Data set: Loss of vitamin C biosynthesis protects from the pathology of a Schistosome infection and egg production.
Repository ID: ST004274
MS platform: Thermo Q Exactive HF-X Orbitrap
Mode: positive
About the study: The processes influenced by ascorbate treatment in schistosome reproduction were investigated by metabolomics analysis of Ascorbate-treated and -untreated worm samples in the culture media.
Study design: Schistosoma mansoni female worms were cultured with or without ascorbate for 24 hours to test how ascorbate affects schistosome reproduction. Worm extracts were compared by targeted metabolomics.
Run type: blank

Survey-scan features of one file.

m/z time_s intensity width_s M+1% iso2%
95.060 410 3.1e6 29 - -
122.081 411 2.8e8 7 0 -
104.107 412 1.2e8 6 - -
116.070 419 1.1e7 16 - -
230.113 419 2.9e6 7 6 -
104.107 420 1.6e8 9 5 -
83.060 421 4.6e6 16 - -
194.102 422 4.0e6 15 4 -
104.107 423 1.4e8 11 - -
188.035 423 2.9e6 8 5 -
166.053 425 2.1e7 8 2 2
122.081 427 5.7e7 8 - -
120.065 427 2.1e7 9 - -
95.060 428 3.1e6 8 - -
90.055 429 6.4e6 5 - -
132.077 430 1.2e8 6 - -
250.050 430 7.2e6 32 - -
261.144 430 2.8e6 7 8 -
247.128 430 2.1e6 20 14 -
120.065 431 2.4e7 6 - -
118.086 431 1.2e7 5 - -
104.107 434 7.9e7 6 - -
129.066 434 8.8e6 6 - -
118.086 435 1.2e7 8 - -
116.070 435 5.8e6 18 - -
104.107 436 1.2e8 11 - -
120.065 436 3.9e7 5 - -
132.066 436 7.5e6 9 - -
102.055 436 4.4e6 10 - -
74.060 437 2.9e6 11 - -
132.077 438 2.6e8 11 3 -
147.076 438 1.4e7 5 - -
169.058 438 1.6e6 5 - -
102.055 441 1.3e7 5 - -
132.080 441 2.1e6 9 - -
258.110 442 1.5e7 9 4 -
74.060 442 7.5e6 7 2 -
280.091 442 2.6e6 8 7 -
132.073 442 1.6e6 8 - -
120.065 443 8.7e7 9 3 -
90.055 443 3.6e7 11 2 -
203.052 443 2.0e7 10 4 -
129.066 443 1.8e7 9 4 -
219.026 443 3.9e6 11 6 4
84.044 444 1.5e7 6 - -
391.100 444 7.7e6 13 10 2
407.074 444 6.2e6 16 11 7
390.104 444 1.8e6 8 - -
244.078 444 1.6e6 9 9 -
118.086 445 1.2e7 6 - -
234.077 445 9.2e6 27 5 3
83.060 445 7.0e6 17 - -
90.055 446 4.6e7 10 2 -
84.044 447 4.9e7 6 - -
90.055 447 3.9e7 3 2 -
130.050 452 1.8e8 5 - -
84.044 452 5.3e7 6 - -
146.092 452 2.3e6 10 - -
88.076 453 3.5e6 28 5 -
106.086 454 2.6e7 11 2 -
147.076 456 5.7e8 5 - -
84.044 456 9.8e7 5 - -
207.014 456 2.0e6 16 - -
130.050 458 3.5e8 14 4 -
229.118 458 1.8e6 31 - -
171.076 459 7.8e6 10 6 -
101.071 459 5.6e6 10 3 -
148.073 459 2.1e6 10 - -
247.128 459 1.7e6 8 - -
84.044 460 1.2e8 6 3 -
147.043 460 3.6e6 7 6 -
147.110 460 3.2e6 5 - -
130.022 460 2.0e6 7 - -
130.078 460 1.8e6 11 - -
169.058 461 3.3e7 22 - -
148.079 461 3.2e7 7 5 -
185.032 461 1.8e7 19 4 4
191.040 461 3.0e6 16 - -
147.081 461 1.9e6 8 - -
130.047 461 1.8e6 6 - -
147.108 461 1.6e6 9 - -
84.044 462 1.1e8 8 3 -
147.080 462 4.1e6 10 - -
90.055 463 4.1e7 6 - -
148.060 466 1.3e7 5 - -
147.076 467 2.9e8 7 - -
84.044 467 3.7e7 8 - -
133.061 467 1.5e7 5 - -
118.086 467 1.4e7 22 - -
130.050 468 1.0e8 7 - -
76.039 469 1.7e7 7 - -
104.070 469 3.3e6 7 - -
446.186 470 2.4e7 9 10 2
133.061 470 1.8e7 5 2 -
95.060 470 4.9e6 13 - -
83.060 470 4.8e6 8 - -
116.070 470 3.1e6 18 - -
176.091 470 1.9e6 5 - -
428.175 470 1.7e6 10 20 -
148.060 471 3.1e7 6 - -
106.050 474 1.4e7 6 - -
212.095 475 4.8e7 48 - -
76.039 475 2.0e7 5 2 -
84.044 475 1.4e7 11 - -
148.060 476 4.1e7 9 - -
227.113 476 2.0e6 9 7 -
106.050 477 2.4e7 8 - -
76.039 478 1.4e7 6 - -
95.060 478 5.3e6 5 - -
194.102 479 1.1e7 13 3 -
176.092 479 9.4e6 11 - -
213.098 479 1.9e6 35 - -
118.086 480 1.5e7 6 - -
156.076 480 8.8e6 18 - -
83.060 480 6.6e6 6 3 -
112.087 480 2.6e6 35 - -
83.060 484 5.0e6 19 - -
159.076 485 4.4e6 9 3 -
148.060 486 3.7e7 7 - -
118.086 486 1.6e7 21 - -
176.103 486 8.9e6 9 3 -
116.070 486 3.6e6 47 - -
104.070 486 2.5e6 14 - -
122.081 487 1.7e7 10 2 3
95.060 487 6.4e6 21 - -
90.055 487 2.1e6 28 - -
360.149 488 1.8e6 13 13 -
245.113 490 2.7e7 10 7 1
84.044 491 2.6e7 6 3 -
218.149 491 1.9e6 9 8 -
365.105 492 1.9e7 15 9 2
381.078 492 8.1e6 11 9 5
84.044 493 2.7e7 5 3 -
234.076 493 1.9e6 18 8 -
248.160 493 1.9e6 14 - -
148.060 494 1.5e8 8 4 -
102.055 494 6.7e6 6 2 -
250.050 494 3.2e6 11 7 6
84.044 495 2.9e7 5 2 -
130.050 495 2.8e7 11 3 -
110.071 495 2.3e6 14 - -
90.091 499 7.8e6 6 - -
134.045 499 6.9e6 5 - -
110.071 501 3.8e6 6 - -
74.096 502 2.7e6 8 - -
84.044 502 2.5e6 10 - -
122.081 503 1.3e7 20 - -
134.045 503 1.3e7 7 2 -
83.060 504 5.1e6 17 - -
90.091 506 9.5e6 17 2 -
205.081 509 1.6e6 8 5 -
118.086 510 1.5e7 15 - -
95.060 510 5.8e6 14 - -
241.031 510 5.7e6 8 4 4
219.097 513 2.0e6 9 7 -
110.071 517 6.2e6 5 - -
122.081 518 1.4e7 7 - -
88.076 518 4.0e6 24 - -
74.096 518 3.0e6 15 - -
90.091 519 4.5e6 10 - -
276.118 523 1.6e6 8 9 -
118.086 524 1.6e7 13 - -
110.071 524 7.2e6 9 - -
95.060 524 6.9e6 8 - -
83.060 524 5.3e6 10 - -
265.111 524 3.6e6 37 - -
74.096 524 3.0e6 5 - -
104.070 524 2.2e6 71 - -
122.071 524 1.8e6 35 4 -
242.076 525 1.7e6 8 7 -
156.077 527 2.5e7 8 - -
90.091 527 2.0e6 13 - -
83.060 531 4.5e6 6 - -
95.060 532 6.0e6 15 - -
118.086 533 1.4e7 6 - -
110.071 533 7.3e6 9 - -
83.060 539 5.2e6 10 - -
122.081 540 1.4e7 12 - -
110.071 540 8.0e6 21 - -
226.155 540 6.2e6 20 5 -
88.076 540 4.1e6 15 - -
112.087 540 3.7e6 48 - -
74.096 540 3.0e6 13 - -
110.071 544 6.8e6 8 - -
122.081 545 1.1e7 10 - -
118.086 546 1.6e7 6 3 -
171.112 546 2.0e6 93 5 -
83.060 547 5.1e6 7 - -
118.086 548 1.5e7 12 4 -
83.060 552 4.9e6 6 - -
88.076 552 4.1e6 7 - -
116.070 552 1.9e6 27 - -
118.086 556 1.6e7 12 - -
83.060 556 4.8e6 5 - -
83.060 559 4.8e6 6 - -
88.076 561 4.0e6 21 - -
110.071 562 8.4e6 13 - -
157.080 562 1.7e6 52 - -
156.077 568 4.0e7 44 - -
110.071 568 1.0e7 7 - -
95.060 568 6.9e6 29 - -
83.060 568 5.3e6 10 - -
212.095 574 1.6e7 5 - -
74.096 574 3.2e6 30 - -
110.071 575 1.1e7 3 - -
95.060 575 7.6e6 6 - -
110.071 577 9.7e6 6 - -
171.149 577 1.6e6 17 - -
156.077 578 3.7e7 6 - -
118.086 578 1.6e7 12 - -
83.060 579 4.9e6 7 - -
74.096 582 3.2e6 8 - -
156.077 583 4.8e7 13 - -
212.095 583 1.5e7 14 - -
122.081 583 1.2e7 12 - -
110.071 583 1.1e7 12 - -
88.076 583 4.4e6 16 - -
95.060 586 8.4e6 5 3 -
118.086 589 1.5e7 7 - -
95.060 589 6.4e6 7 3 -
83.060 589 5.0e6 9 - -
171.149 592 1.6e6 9 - -
110.071 593 1.4e7 8 - -
156.077 594 5.6e7 14 5 -
118.086 594 1.9e7 6 - -
212.095 594 1.6e7 13 - -
112.087 594 4.2e6 48 - -
88.076 594 4.2e6 5 - -
74.096 594 3.5e6 22 - -
171.112 594 1.8e6 29 - -
104.070 594 1.7e6 52 - -
118.086 597 1.2e7 7 - -
110.071 599 1.1e7 10 3 -
122.081 599 9.7e6 12 - -
95.060 599 7.1e6 9 - -
83.060 599 4.9e6 7 - -
88.076 599 4.0e6 15 - -
157.080 599 2.1e6 21 - -
118.086 604 1.6e7 9 - -
76.076 605 2.8e6 15 2 -
118.086 606 1.5e7 7 - -
110.071 609 9.6e6 15 - -
95.060 609 6.6e6 6 - -
74.096 609 3.3e6 6 - -
122.081 612 8.5e6 5 - -
74.096 613 3.2e6 14 - -
122.081 615 7.5e6 12 - -
95.060 616 5.9e6 15 - -
83.060 616 4.3e6 17 - -
203.150 619 2.6e6 9 6 -
118.086 620 1.5e7 15 - -
293.097 623 7.3e6 14 5 1
118.086 624 1.4e7 10 - -
277.102 624 3.3e6 9 4 -
74.096 624 3.0e6 6 - -
212.095 629 2.6e7 17 5 2
74.096 634 3.1e6 14 - -
122.081 635 6.8e6 13 - -
88.076 636 3.5e6 38 - -
110.071 637 6.6e6 15 2 -
83.060 637 4.2e6 20 - -
112.087 637 2.5e6 9 - -
254.161 639 1.2e7 30 6 -
122.081 641 6.9e6 16 - -
95.060 642 4.4e6 24 - -
112.087 642 1.7e6 15 - -
118.086 647 8.0e6 7 - -
156.077 652 1.6e7 7 - -
74.096 652 2.3e6 6 - -
189.159 652 2.0e6 13 6 -
116.070 657 3.3e6 5 - -
74.096 659 2.2e6 6 - -
133.097 664 4.7e6 17 - -
83.060 664 3.2e6 13 - -
74.096 664 2.0e6 5 - -
118.086 665 4.5e6 7 - -
116.070 665 4.3e6 14 2 -
83.060 668 3.0e6 8 - -
83.060 673 3.5e6 5 - -
83.060 679 3.4e6 6 - -
74.096 682 2.4e6 21 - -
122.081 683 5.3e6 12 - -
88.076 686 3.0e6 7 - -
95.060 689 4.4e6 22 - -
110.071 689 4.0e6 30 - -
88.076 691 3.2e6 6 - -
74.096 691 3.1e6 9 - -
95.060 694 5.3e6 5 - -
95.060 696 6.2e6 7 - -
118.086 697 1.3e7 9 - -
83.060 697 3.5e6 10 - -
74.096 698 3.2e6 6 - -
83.060 702 3.2e6 3 - -
95.060 704 6.9e6 20 - -
110.071 704 5.4e6 9 - -
88.076 704 3.7e6 15 - -
87.092 704 2.2e6 13 4 -
74.096 705 3.1e6 8 - -
83.060 708 3.3e6 8 - -
239.105 711 2.1e6 7 - -
83.060 712 3.6e6 24 - -
116.070 713 1.0e7 5 - -
104.107 713 5.6e6 5 - -
147.076 713 3.5e6 5 - -
210.133 713 2.7e6 5 7 -
240.108 713 2.5e6 10 - -
130.049 713 1.7e6 5 - -
147.113 718 1.1e7 3 8 -
112.087 718 3.8e6 31 4 -
88.076 718 3.7e6 14 - -
74.096 718 3.1e6 28 - -
156.076 719 3.2e7 32 4 -
118.086 719 1.7e7 14 - -
122.081 719 1.1e7 10 2 3
95.060 719 7.8e6 11 - -
130.086 719 7.8e6 3 - -
110.071 719 6.8e6 31 2 -
186.034 719 2.7e6 36 - -
239.105 720 9.2e6 5 - -
116.070 720 3.4e6 5 - -
84.081 722 1.7e7 5 - -
147.113 724 1.3e8 9 - -
213.098 726 2.0e6 17 - -
130.086 727 5.1e7 11 4 -
358.199 727 2.4e6 16 - -
147.113 728 1.4e8 14 6 -
130.086 728 5.2e7 14 4 -
84.081 728 4.1e7 9 4 -
212.095 732 5.1e7 21 - -
118.086 732 1.3e7 17 - -
95.060 732 6.5e6 30 - -
84.081 733 3.1e7 6 - -
186.034 733 1.9e6 11 - -
84.081 738 2.0e7 10 - -
122.081 741 7.7e6 5 - -
110.071 741 3.4e6 7 - -
176.122 741 3.3e6 5 - -
88.076 743 3.5e6 30 - -
175.119 744 1.8e8 6 - -
83.060 744 2.8e6 22 - -
112.087 744 2.5e6 8 - -
175.121 748 3.2e6 15 - -
171.149 749 1.8e6 144 - -
175.119 754 2.9e8 23 7 -
386.205 754 3.1e6 22 11 -
130.097 754 2.7e6 23 - -
74.096 754 2.5e6 23 - -
116.070 755 2.7e6 24 - -
158.092 755 2.2e6 15 - -
176.116 755 1.7e6 15 - -
175.123 756 2.9e6 18 - -
175.123 757 2.9e6 13 - -
197.100 758 2.1e6 19 - -
175.115 760 2.0e6 18 - -
158.092 762 1.9e6 9 8 -
118.086 763 1.3e7 7 - -
84.081 763 2.1e6 7 - -
88.076 764 3.2e6 5 - -
112.087 764 2.4e6 15 - -
83.060 767 2.6e6 18 - -
118.086 768 1.3e7 11 - -
88.076 770 3.4e6 8 - -
156.076 775 1.1e7 23 - -
122.081 775 8.2e6 20 - -
74.096 775 3.1e6 12 - -
88.076 777 3.7e6 8 - -
118.086 782 1.4e7 10 - -
74.096 782 3.3e6 3 - -
156.077 783 1.3e7 6 - -
122.081 783 8.9e6 10 - -
95.060 783 7.5e6 22 - -
110.071 785 2.7e6 27 - -
186.034 786 4.8e6 43 - -
118.086 789 1.4e7 6 - -
175.119 790 4.2e7 5 - -
74.096 790 3.4e6 13 - -
83.060 790 3.0e6 17 - -
118.086 795 1.2e7 5 - -
95.060 795 6.8e6 10 3 -
122.081 796 8.9e6 9 - -
112.087 796 4.4e6 29 - -
74.096 796 3.2e6 7 - -
112.087 801 4.2e6 10 - -
156.077 802 1.4e7 15 - -
118.086 802 1.3e7 15 - -
186.034 802 5.5e6 17 - -
112.087 810 3.4e6 7 - -
118.086 811 1.0e7 6 - -
88.076 814 3.7e6 9 - -
110.071 814 2.9e6 39 - -
156.077 815 1.3e7 6 - -
118.086 815 1.2e7 12 - -
95.060 815 6.8e6 20 - -
186.034 815 5.5e6 12 - -
112.087 815 4.0e6 7 - -
74.096 815 3.3e6 19 - -
83.060 816 2.6e6 5 - -
156.077 820 1.0e7 6 - -
118.086 823 1.2e7 7 - -
74.096 823 3.4e6 27 - -
